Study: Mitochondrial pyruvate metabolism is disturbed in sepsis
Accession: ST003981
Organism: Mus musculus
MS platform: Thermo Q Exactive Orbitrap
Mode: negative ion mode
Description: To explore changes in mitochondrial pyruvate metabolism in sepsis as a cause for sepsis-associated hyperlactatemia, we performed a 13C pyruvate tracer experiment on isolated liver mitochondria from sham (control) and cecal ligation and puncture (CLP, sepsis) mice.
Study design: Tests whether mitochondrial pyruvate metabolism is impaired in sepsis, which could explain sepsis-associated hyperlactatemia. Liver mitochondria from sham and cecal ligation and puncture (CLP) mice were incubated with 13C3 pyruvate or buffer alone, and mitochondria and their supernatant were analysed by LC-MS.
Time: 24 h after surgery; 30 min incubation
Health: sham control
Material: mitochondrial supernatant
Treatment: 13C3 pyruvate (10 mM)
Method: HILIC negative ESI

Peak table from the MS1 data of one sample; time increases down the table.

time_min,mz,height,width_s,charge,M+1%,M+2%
8.71,143.021,3.9e5,74,-,-,-
8.71,272.937,3.6e5,52,-,-,-
8.71,199.022,3.4e5,35,-,-,-
8.71,176.960,3.3e5,124,-,-,-
8.72,316.977,6.5e6,150,-,-,-
8.72,318.973,2.6e6,128,-,-,-
8.72,270.942,1.1e6,151,-,-,-
8.72,108.996,4.4e5,48,-,-,-
8.72,192.945,4.3e5,20,-,-,-
8.72,319.952,4.2e5,34,-,-,-
8.72,188.017,4.2e5,34,-,-,-
8.72,234.969,4.1e5,10,-,-,-
8.72,272.952,3.2e5,24,-,-,-
8.73,89.926,6.6e5,158,-,-,-
8.73,220.976,6.1e5,76,-,-,-
8.73,320.970,3.8e5,107,-,-,-
8.73,205.963,3.4e5,87,-,-,-
8.74,279.001,5.8e5,29,-,-,-
8.74,199.028,4.7e5,46,-,-,-
8.74,249.977,3.1e5,184,-,-,-
8.77,99.009,1.9e6,123,-,-,-
8.77,218.980,1.7e6,50,-,-,-
8.77,368.152,1.4e6,8,1,14,-
8.77,234.969,3.9e5,34,-,-,-
8.78,237.974,1.3e6,175,-,-,-
8.78,411.934,6.1e5,159,-,-,-
8.79,413.930,3.2e5,57,-,-,-
8.81,127.001,5.0e6,262,-,-,-
8.81,318.227,4.4e6,75,1,18,-
8.81,304.211,1.0e6,9,1,16,-
8.82,153.924,4.2e5,8,-,-,-
8.83,294.183,1.6e6,7,1,13,30
8.83,197.913,3.1e5,10,-,-,-
8.84,270.139,1.5e6,6,1,15,67
8.84,214.924,8.6e5,7,-,-,-
8.84,188.884,6.6e5,5,-,-,-
8.84,322.169,6.6e5,6,-,-,-
8.84,310.105,6.5e5,9,-,-,-
8.84,129.869,5.8e5,6,-,-,-
8.84,192.958,4.2e5,6,-,-,-
